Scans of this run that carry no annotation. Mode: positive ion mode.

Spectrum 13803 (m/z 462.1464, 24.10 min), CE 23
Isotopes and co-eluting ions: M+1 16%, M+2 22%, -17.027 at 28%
intense | 81.0702, 141.9897, 168.8711, 202.0774, 378.2004, 388.4260

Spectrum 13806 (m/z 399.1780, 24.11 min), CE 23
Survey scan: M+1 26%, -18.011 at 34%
intense | 399.1778
moderate | 202.0781
faint | 153.0120, 172.0602, 223.9455, 326.0956

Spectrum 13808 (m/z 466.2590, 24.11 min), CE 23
intense | 202.0775, 398.2281
moderate | 67.9259, 95.9061, 113.1423, 231.8335, 287.0755, 376.0530, 403.6896, 444.0677

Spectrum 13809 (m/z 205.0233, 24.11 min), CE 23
intense | 202.0776, 205.0233
moderate | 54.0045

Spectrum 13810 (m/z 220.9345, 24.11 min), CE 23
intense | 90.9767, 200.9029, 202.0778
moderate | 127.1336

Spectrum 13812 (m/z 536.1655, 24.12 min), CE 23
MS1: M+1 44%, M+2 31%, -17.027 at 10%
intense | 84.9412, 130.9695, 182.8414, 202.0777, 203.0821, 212.1513, 281.0518, 299.0621, 339.8098, 415.0371, 439.1337, 503.1078

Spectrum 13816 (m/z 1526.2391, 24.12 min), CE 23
intense | 187.2328, 188.8076, 202.0777, 330.8777, 382.5482, 456.1475, 506.2188, 512.0536, 516.9915, 675.2726, 1303.2778
moderate | 226.3871, 984.2520

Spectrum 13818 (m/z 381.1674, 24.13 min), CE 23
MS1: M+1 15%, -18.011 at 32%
intense | 202.0781, 381.1667
moderate | 97.0106, 173.9934, 251.9927, 262.7161, 306.0062

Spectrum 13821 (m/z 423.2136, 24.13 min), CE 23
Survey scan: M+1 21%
intense | 202.0779, 423.2143
moderate | 141.1541, 352.2884

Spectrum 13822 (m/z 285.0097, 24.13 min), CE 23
intense | 202.0776
moderate | 68.0550, 122.1038, 232.1725

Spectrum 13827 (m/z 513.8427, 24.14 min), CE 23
intense | 202.0776
moderate | 64.0028, 94.0279, 94.8976, 420.3437, 428.6989

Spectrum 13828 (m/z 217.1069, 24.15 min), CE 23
intense | 73.9735, 113.8975, 202.0775, 217.1067
moderate | 95.0230

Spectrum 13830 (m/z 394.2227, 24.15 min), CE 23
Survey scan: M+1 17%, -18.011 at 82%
intense | 88.9781, 202.0783, 389.6629
moderate | 143.0187

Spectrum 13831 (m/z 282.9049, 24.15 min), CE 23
intense | 88.9485, 202.0776, 281.2408

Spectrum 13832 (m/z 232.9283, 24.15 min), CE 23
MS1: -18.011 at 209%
intense | 202.0775, 232.9269
moderate | 97.8804, 124.1359, 228.0670

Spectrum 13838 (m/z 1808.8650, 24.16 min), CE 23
intense | 154.2350, 157.6950, 168.6617, 168.9952, 199.3166, 202.0782, 211.2400, 238.9325, 276.0139, 699.8404, 762.0726, 1261.9209

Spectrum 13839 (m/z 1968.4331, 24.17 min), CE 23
intense | 202.0784, 205.9603, 240.8929, 394.5830, 510.3519, 525.0889, 699.7676, 1008.0908, 1402.6489, 1591.3868

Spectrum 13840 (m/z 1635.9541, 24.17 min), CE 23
intense | 202.0782, 287.9247, 311.7532, 330.1917, 435.3129, 476.2041, 541.4417, 567.0225, 620.4026, 624.8663, 933.8337, 1014.3115

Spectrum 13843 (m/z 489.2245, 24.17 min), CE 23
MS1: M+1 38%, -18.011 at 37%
intense | 202.0777, 489.2247
moderate | 139.8485, 203.0826, 213.8209, 224.7503, 258.9984, 346.3701, 369.4005, 371.0657, 400.9834, 418.9944, 419.0948

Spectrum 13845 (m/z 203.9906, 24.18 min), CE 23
intense | 202.0779, 203.9903

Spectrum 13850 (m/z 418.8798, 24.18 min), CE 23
intense | 202.0780
moderate | 150.1846, 282.9051, 296.3129

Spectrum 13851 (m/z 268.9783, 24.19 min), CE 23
intense | 75.9879, 153.0827, 202.0773
moderate | 73.9805

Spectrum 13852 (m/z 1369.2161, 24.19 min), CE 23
intense | 202.0779, 217.7487, 246.0342, 286.7762, 303.0071, 461.1121, 728.0173, 1202.6783, 1296.2460

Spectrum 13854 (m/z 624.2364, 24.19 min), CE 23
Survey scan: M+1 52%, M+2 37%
intense | 202.0775, 347.3638, 522.9583, 558.2421
moderate | 71.0836, 90.9706, 225.1433

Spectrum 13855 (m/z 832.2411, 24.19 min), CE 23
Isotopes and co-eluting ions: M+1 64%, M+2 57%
intense | 202.0781, 299.0615, 355.0700
moderate | 90.9338, 100.0702, 150.8974, 205.2404, 221.0848, 239.0945, 281.0521, 355.0444, 415.0372, 429.0883, 503.1056

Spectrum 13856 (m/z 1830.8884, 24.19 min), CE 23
intense | 202.0773, 739.8024, 1166.6877
moderate | 155.1023, 176.7644, 177.7790, 263.6266, 278.8245, 721.1879

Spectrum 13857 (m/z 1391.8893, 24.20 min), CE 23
intense | 202.0780, 204.8275, 247.2177, 249.2490, 357.9576, 493.2265, 525.0724, 584.9613, 589.4213, 801.8933, 869.7889, 1262.6962, 1387.8170

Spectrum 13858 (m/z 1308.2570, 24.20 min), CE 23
intense | 202.0780, 203.0818, 225.7691, 234.1687, 305.1121, 329.3607, 391.4505, 538.5763

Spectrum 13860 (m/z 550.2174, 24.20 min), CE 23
intense | 88.9781, 96.0267, 191.0026, 202.0779, 234.1761, 535.0469
moderate | 94.0423, 146.8954, 168.1451, 221.8857, 300.0878

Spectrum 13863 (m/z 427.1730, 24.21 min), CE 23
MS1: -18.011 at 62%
intense | 202.0771, 427.1721
moderate | 139.0398, 173.0697, 226.9781, 246.0154, 289.0033, 341.7462

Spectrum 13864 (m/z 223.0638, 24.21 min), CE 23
intense | 202.0775, 223.0632
moderate | 178.7873

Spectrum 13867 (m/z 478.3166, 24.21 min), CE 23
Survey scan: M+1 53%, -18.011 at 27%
intense | 56.9591, 84.9850, 202.0775, 203.0835, 317.8661, 394.4542, 459.0549
moderate | 109.0666, 205.1925

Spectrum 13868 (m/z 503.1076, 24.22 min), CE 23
intense | 202.0775, 299.0618, 359.0291, 415.0351
moderate | 64.0772, 71.0085, 126.1519, 149.0446, 186.8507, 194.9713, 213.8954, 281.0508

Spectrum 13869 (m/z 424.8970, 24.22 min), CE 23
intense | 60.0650, 76.8751, 202.0784, 330.3348
moderate | 136.8724

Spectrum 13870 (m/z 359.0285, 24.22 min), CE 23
intense | 61.0398, 73.0830, 77.8808, 189.8811, 200.2075, 202.0778, 203.0816, 214.1831, 224.9571, 250.1804

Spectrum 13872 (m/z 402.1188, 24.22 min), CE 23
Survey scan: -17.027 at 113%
intense | 104.0766, 193.0866, 202.0775
moderate | 128.9410, 133.9410, 144.1021, 171.0598, 252.1421, 333.0117, 381.7436

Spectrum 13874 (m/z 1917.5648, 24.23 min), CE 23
intense | 164.4616, 193.5074, 202.0779, 285.7222, 310.6353, 737.8285, 985.6478, 1530.8956, 1635.7833

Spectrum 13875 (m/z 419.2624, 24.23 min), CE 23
intense | 202.0780
moderate | 57.9592, 66.0281, 68.9727, 142.1378, 350.8931

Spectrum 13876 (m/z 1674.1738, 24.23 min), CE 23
intense | 173.3645, 202.0778, 215.8590, 218.6242, 347.1060, 359.6757, 366.6396, 377.8127, 548.6671, 958.1970

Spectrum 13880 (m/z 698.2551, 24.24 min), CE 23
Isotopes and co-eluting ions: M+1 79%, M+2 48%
intense | 75.0179, 122.8951, 202.0778, 224.9488, 239.0951, 295.1037, 369.1222, 523.7396, 539.4885, 557.9189, 577.4423
moderate | 87.0885

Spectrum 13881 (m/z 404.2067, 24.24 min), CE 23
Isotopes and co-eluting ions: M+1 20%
intense | 55.0594, 70.0657, 122.9452, 139.8789, 191.9445, 202.0780, 203.0826, 258.3080, 312.0107

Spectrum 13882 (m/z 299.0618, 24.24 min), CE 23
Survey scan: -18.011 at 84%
intense | 79.9619, 89.0068, 130.1127, 202.0777, 299.0612

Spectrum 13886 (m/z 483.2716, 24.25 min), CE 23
intense | 98.9877, 202.0775, 241.2616, 406.3018

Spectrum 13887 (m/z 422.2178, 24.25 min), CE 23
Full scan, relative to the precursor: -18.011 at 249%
intense | 119.1015, 147.9346, 202.0778, 300.2746

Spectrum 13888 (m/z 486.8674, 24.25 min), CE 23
intense | 202.0775
moderate | 78.0311, 112.9075, 156.1891, 194.1779, 215.0548, 217.0179, 376.3800

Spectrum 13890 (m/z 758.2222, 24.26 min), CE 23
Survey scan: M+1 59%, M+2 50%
intense | 281.0512, 299.0619, 355.0699, 359.0283, 415.0363, 429.0888, 503.1077
moderate | 149.0453, 202.0782, 221.0841, 225.0430, 239.0955, 295.1041, 341.0158

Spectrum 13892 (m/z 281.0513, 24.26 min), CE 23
intense | 121.0616, 202.0780, 236.8794, 281.0512

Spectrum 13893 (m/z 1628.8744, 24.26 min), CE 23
intense | 163.2552, 202.0780, 203.0820, 750.4962, 777.2022
moderate | 176.3477, 206.7009, 353.5697, 583.6220, 757.3409, 828.1392

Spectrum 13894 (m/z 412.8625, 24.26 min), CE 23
intense | 202.0776, 208.8292, 282.9054
moderate | 207.0886

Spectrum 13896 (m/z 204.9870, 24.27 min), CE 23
intense | 88.9781, 202.0780, 204.9871
moderate | 166.0018, 176.9922

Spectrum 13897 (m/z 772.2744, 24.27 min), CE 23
intense | 103.1378, 132.0995, 201.7862, 202.0787, 294.3084, 349.8218, 497.4033, 603.6582, 661.6086

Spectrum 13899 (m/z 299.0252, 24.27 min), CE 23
intense | 202.0778
moderate | 76.9756, 210.1141, 276.9190

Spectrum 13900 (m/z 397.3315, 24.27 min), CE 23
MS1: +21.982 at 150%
intense | 58.9196, 202.0777, 203.0849, 207.0851, 319.8098, 342.0279, 397.3308

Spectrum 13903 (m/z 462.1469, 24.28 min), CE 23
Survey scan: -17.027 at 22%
intense | 189.0620, 202.0778
moderate | 89.9987, 162.8356, 213.8102

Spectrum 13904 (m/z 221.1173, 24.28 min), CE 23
intense | 90.9766, 202.0780, 221.1171
moderate | 51.0705, 173.0304, 180.8889, 199.9250, 203.0830, 209.0762

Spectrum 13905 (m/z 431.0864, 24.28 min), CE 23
intense | 202.0776, 210.2558, 233.2537, 238.1987, 300.1813, 341.3561, 361.0266, 431.0857

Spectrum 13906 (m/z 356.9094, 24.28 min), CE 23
intense | 73.0465, 80.0984, 88.0321, 91.0577, 117.8677, 202.0778, 287.0076
moderate | 77.9548, 238.7487

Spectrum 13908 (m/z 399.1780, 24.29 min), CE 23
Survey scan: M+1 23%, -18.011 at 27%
intense | 399.1776
moderate | 202.0775
faint | 187.1082, 359.2661

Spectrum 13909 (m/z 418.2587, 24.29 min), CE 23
intense | 202.0775, 350.8925
moderate | 73.9026, 229.8478, 292.1583, 302.7763, 405.9719

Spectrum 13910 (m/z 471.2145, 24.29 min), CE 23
intense | 64.9666, 84.0348, 202.0779, 349.3914, 415.7406, 471.2141

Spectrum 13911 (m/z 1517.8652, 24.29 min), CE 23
intense | 202.0780, 217.8009, 232.5881, 356.6959, 716.6642, 1013.5875, 1054.1318
moderate | 208.0256, 350.3169

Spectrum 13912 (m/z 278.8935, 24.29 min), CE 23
intense | 202.0779
moderate | 75.0142, 123.0325

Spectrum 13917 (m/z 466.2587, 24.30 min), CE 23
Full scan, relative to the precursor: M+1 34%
intense | 83.9065, 156.8612, 202.0780, 221.0842, 283.8527, 312.1063, 427.6924, 432.7669
moderate | 50.0176, 89.8665, 90.8876, 100.0756

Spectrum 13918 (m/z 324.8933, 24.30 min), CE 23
intense | 202.0777, 248.2776
moderate | 70.9906, 321.8828

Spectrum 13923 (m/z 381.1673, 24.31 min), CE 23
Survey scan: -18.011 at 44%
intense | 202.0777, 381.1673
moderate | 67.0016, 179.8336

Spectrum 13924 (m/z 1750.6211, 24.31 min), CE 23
intense | 155.4696, 192.2039, 202.0780, 400.9563, 453.9144, 549.5706, 645.7754, 952.8447, 956.6180, 1492.4324

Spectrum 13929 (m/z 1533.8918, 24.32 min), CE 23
intense | 176.7114, 202.0780, 208.6777, 236.6295, 292.7286, 304.6039, 326.5505, 328.8809, 357.6894, 443.5174, 1473.7351

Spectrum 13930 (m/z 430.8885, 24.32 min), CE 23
intense | 82.9299, 83.9096, 89.8718, 202.0780, 233.0551, 298.9490, 343.0182, 361.0261
moderate | 81.0548, 92.0909, 181.0302

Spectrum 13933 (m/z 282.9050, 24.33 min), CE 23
intense | 157.9373, 202.0773
moderate | 58.9003, 62.9374

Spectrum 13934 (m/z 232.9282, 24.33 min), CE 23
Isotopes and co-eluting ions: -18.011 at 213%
intense | 88.9782, 202.0777, 214.9181, 232.9279
moderate | 52.0334

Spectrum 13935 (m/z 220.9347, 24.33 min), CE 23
intense | 90.9765, 202.0776
moderate | 61.0936

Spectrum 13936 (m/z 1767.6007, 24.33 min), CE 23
intense | 175.2117, 202.0780, 203.0834, 264.9038, 422.4729, 629.7363, 642.7538, 774.2172, 824.3521, 829.9725, 888.7457

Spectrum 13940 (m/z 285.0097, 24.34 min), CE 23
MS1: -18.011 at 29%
intense | 202.0776
moderate | 82.1162, 113.9725, 117.0269, 191.9216

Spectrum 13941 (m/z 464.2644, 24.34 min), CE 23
intense | 100.9469, 202.0782, 210.0196, 437.1789

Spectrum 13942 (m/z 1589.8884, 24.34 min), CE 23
intense | 202.0775, 223.8391, 253.1031, 345.7396, 493.1741, 608.4155, 986.6298, 1174.7776
moderate | 218.6895, 346.0732, 380.5339, 453.3579, 1112.4398, 1302.8842

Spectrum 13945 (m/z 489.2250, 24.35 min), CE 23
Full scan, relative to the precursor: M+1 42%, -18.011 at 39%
intense | 202.0780, 489.2250
moderate | 55.9261, 85.0328, 300.3748, 400.9834, 418.9958

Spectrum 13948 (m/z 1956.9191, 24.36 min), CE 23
intense | 165.0030, 169.1435, 188.7271, 202.0780, 203.0858, 227.8398, 246.7475, 408.4053, 412.7180, 608.0295, 759.5959, 774.9304, 1616.3806, 1877.2389

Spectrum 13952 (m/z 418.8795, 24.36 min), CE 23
intense | 202.0780, 282.9036
moderate | 55.7621, 58.3079, 59.3960, 65.2981, 161.7689, 178.5343, 269.5980, 291.9767

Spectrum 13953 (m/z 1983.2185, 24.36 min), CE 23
intense | 173.1996, 202.0782, 207.1982, 210.4090, 241.5723, 299.0264, 663.9662, 726.2968

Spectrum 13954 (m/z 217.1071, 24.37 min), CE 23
intense | 155.0705, 202.0777, 217.1065
moderate | 48.9404, 100.8921, 113.0641, 178.0385, 178.1692, 191.0950

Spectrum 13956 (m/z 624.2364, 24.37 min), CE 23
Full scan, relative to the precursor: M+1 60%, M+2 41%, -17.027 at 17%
intense | 70.0214, 71.1039, 175.8377, 187.9713, 202.0780, 239.0948, 240.9632, 251.9623, 294.2897, 295.1031, 301.0753, 417.0213

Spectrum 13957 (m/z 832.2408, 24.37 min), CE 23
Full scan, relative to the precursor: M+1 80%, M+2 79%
intense | 202.0778, 299.0620, 355.0704
moderate | 107.9668, 109.0469, 180.9384, 221.0848, 239.0954, 281.0512, 415.0375, 429.0884, 503.1096, 505.2088, 802.4436

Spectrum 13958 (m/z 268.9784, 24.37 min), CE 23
intense | 202.0772
moderate | 91.9479, 219.0403, 252.1129

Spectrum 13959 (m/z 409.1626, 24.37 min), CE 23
intense | 88.9781, 202.0779, 261.0052, 409.1628
moderate | 191.1165, 258.8132, 386.0439

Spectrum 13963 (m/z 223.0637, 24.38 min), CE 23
intense | 202.0781, 223.0639
moderate | 50.6271, 52.5969, 54.4100, 57.2173, 64.7765, 69.6542, 75.1208, 90.0059

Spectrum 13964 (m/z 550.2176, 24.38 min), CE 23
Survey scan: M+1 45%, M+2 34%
intense | 163.0566, 202.0770, 351.1540, 419.8749, 421.9936
moderate | 77.9988, 331.1112, 350.9696, 398.9489

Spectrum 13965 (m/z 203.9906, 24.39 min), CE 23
intense | 202.0776, 203.9906

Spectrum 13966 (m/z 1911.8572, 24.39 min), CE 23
intense | 151.7455, 202.0783, 215.1546, 273.7245, 295.3481, 558.6136, 709.1322, 923.3993, 928.2050, 998.3230

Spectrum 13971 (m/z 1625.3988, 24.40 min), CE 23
intense | 195.3003, 202.0776, 204.2910, 250.8287, 306.6772, 344.2759

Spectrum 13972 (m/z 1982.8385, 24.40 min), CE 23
intense | 154.5558, 185.8196, 202.0779, 220.8329, 324.6318, 379.1040, 400.2985, 454.0011, 590.0880, 604.5614, 821.9906, 1194.7712, 1771.6248, 1966.3564

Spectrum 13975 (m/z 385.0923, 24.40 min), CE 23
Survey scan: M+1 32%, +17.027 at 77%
intense | 202.0774, 385.0917
moderate | 51.2797, 53.7984, 59.4301, 79.7252, 92.4441, 103.2975, 116.5201, 207.0663

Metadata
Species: Homo sapiens
Mass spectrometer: Thermo Orbitrap Exploris 240
Run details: treatment: HCMV infection (TB40/E-GFP); strain: HFF-hTERT fibroblasts; time: 24 hours post infection; material: cultured fibroblast cells; sample source: Primary human fibroblast cells (HFF)
Project: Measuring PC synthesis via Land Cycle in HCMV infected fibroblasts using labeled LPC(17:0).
